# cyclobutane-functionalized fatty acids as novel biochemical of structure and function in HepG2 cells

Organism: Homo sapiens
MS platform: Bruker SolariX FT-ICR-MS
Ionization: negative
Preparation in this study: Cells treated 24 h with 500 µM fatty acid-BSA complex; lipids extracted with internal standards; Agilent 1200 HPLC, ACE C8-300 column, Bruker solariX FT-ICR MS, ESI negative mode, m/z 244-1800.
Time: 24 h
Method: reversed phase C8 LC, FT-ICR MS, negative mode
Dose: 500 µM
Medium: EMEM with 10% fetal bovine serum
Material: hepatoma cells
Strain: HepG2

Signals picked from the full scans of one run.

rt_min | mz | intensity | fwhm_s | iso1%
25.56 | 743.515 | 3.2e5 | 15 | -
25.56 | 1251.742 | 1.5e5 | 9 | 104
25.56 | 1467.972 | 1.4e5 | 4 | -
25.58 | 1455.968 | 6.2e5 | 13 | 88
25.58 | 1025.217 | 4.9e5 | 9 | 76
25.58 | 1506.977 | 2.5e5 | 15 | -
25.58 | 1527.983 | 2.3e5 | 12 | -
25.58 | 1532.998 | 2.3e5 | 24 | -
25.58 | 747.565 | 1.8e5 | 59 | -
25.59 | 752.505 | 1.3e6 | 16 | 54
25.59 | 740.462 | 1.7e5 | 34 | 51
25.59 | 1458.979 | 1.7e5 | 12 | -
25.61 | 1482.982 | 4.3e5 | 13 | 51
25.62 | 740.506 | 1.5e7 | 18 | 46
25.62 | 246.850 | 9.4e5 | 13 | 42
25.62 | 814.527 | 3.3e5 | 38 | -
25.62 | 1531.992 | 2.1e5 | 19 | -
25.62 | 774.509 | 2.1e5 | 38 | -
25.62 | 1553.992 | 1.6e5 | 34 | -
25.64 | 1471.997 | 4.9e5 | 18 | 89
25.64 | 370.269 | 2.3e5 | 15 | 51
25.65 | 1481.977 | 4.7e5 | 13 | -
25.65 | 740.542 | 2.5e5 | 14 | 50
25.65 | 808.490 | 1.9e5 | 14 | 58
25.65 | 671.067 | 1.8e5 | 12 | -
25.67 | 812.523 | 2.2e6 | 38 | 47
25.67 | 1443.018 | 1.6e5 | 17 | -
25.67 | 801.527 | 1.4e5 | 21 | -
25.68 | 1054.634 | 2.7e5 | 9 | -
25.71 | 722.496 | 3.1e5 | 13 | 56
25.71 | 747.528 | 1.7e5 | 19 | -
25.71 | 1554.999 | 1.5e5 | 10 | -
25.74 | 792.524 | 3.9e5 | 22 | 26
25.74 | 778.516 | 3.7e5 | 13 | 50
25.74 | 673.467 | 3.5e5 | 30 | -
25.76 | 790.500 | 2.3e5 | 21 | -
25.79 | 790.519 | 3.0e6 | 21 | 48
25.79 | 748.510 | 4.7e5 | 13 | 53
25.79 | 610.530 | 4.2e5 | 12 | 52
25.79 | 263.523 | 1.9e5 | 21 | 50
25.79 | 1558.002 | 1.4e5 | 7 | -
25.80 | 816.533 | 4.4e5 | 13 | 63
25.80 | 762.383 | 1.8e5 | 18 | -
25.80 | 674.470 | 1.7e5 | 31 | -
25.80 | 791.503 | 1.4e5 | 7 | -
25.82 | 978.641 | 8.3e5 | 12 | 78
25.82 | 636.544 | 2.2e5 | 12 | -
25.82 | 1522.008 | 2.0e5 | 28 | 109
25.82 | 647.452 | 1.7e5 | 31 | -
25.82 | 1549.024 | 1.5e5 | 8 | -
25.83 | 1004.655 | 4.6e5 | 13 | 63
25.85 | 852.552 | 6.8e5 | 116 | -
25.85 | 689.521 | 2.4e5 | 13 | 56
25.86 | 838.537 | 5.7e5 | 25 | 63
25.86 | 812.543 | 1.6e5 | 38 | -
25.88 | 865.556 | 1.7e5 | 11 | -
25.89 | 255.522 | 5.3e5 | 13 | -
25.89 | 891.570 | 1.4e5 | 8 | -
25.91 | 666.525 | 2.8e5 | 16 | -
25.91 | 1030.669 | 2.0e5 | 12 | 69
25.94 | 702.492 | 4.2e5 | 16 | 55
25.94 | 816.599 | 2.7e5 | 9 | 48
25.94 | 613.493 | 2.2e5 | 13 | 44
25.97 | 639.507 | 1.1e6 | 14 | 56
25.97 | 730.513 | 2.1e5 | 11 | -
25.97 | 842.612 | 1.7e5 | 12 | -
25.97 | 740.542 | 1.6e5 | 10 | -
25.98 | 728.506 | 1.3e6 | 14 | -
25.98 | 1068.649 | 5.3e5 | 7 | 60
25.98 | 246.850 | 5.2e5 | 15 | -
26.01 | 752.343 | 1.5e6 | 12 | 37
26.01 | 665.522 | 5.9e5 | 18 | -
26.01 | 988.662 | 2.0e5 | 16 | -
26.01 | 917.584 | 1.4e5 | 11 | -
26.03 | 1507.991 | 6.1e5 | 15 | 103
26.03 | 729.510 | 5.4e5 | 15 | -
26.03 | 962.647 | 2.7e5 | 8 | 63
26.03 | 868.626 | 1.5e5 | 7 | -
26.04 | 609.546 | 1.8e5 | 8 | -
26.07 | 1579.999 | 1.6e5 | 20 | 90
26.09 | 1523.004 | 1.4e5 | 6 | -
26.10 | 835.507 | 2.4e5 | 23 | -
26.10 | 747.565 | 1.6e5 | 66 | -
26.12 | 255.857 | 6.6e5 | 8 | -
26.16 | 1524.025 | 6.2e5 | 22 | 93
26.16 | 1018.670 | 2.7e5 | 10 | 69
26.16 | 1560.016 | 2.5e5 | 18 | 103
26.16 | 1551.040 | 1.5e5 | 12 | -
26.18 | 792.534 | 1.9e6 | 15 | 66
26.18 | 1469.037 | 2.8e5 | 24 | -
26.18 | 992.656 | 2.3e5 | 11 | -
26.18 | 383.779 | 2.0e5 | 22 | -
26.19 | 766.520 | 2.8e7 | 22 | 47
26.19 | 1534.010 | 1.9e6 | 16 | 89
26.19 | 255.522 | 1.8e6 | 22 | 43
26.19 | 383.264 | 2.7e5 | 20 | 43
26.19 | 511.399 | 1.5e5 | 14 | 83
26.21 | 1498.005 | 8.6e5 | 24 | 83
26.21 | 1099.231 | 3.1e5 | 9 | -
26.21 | 1471.042 | 1.5e5 | 15 | -
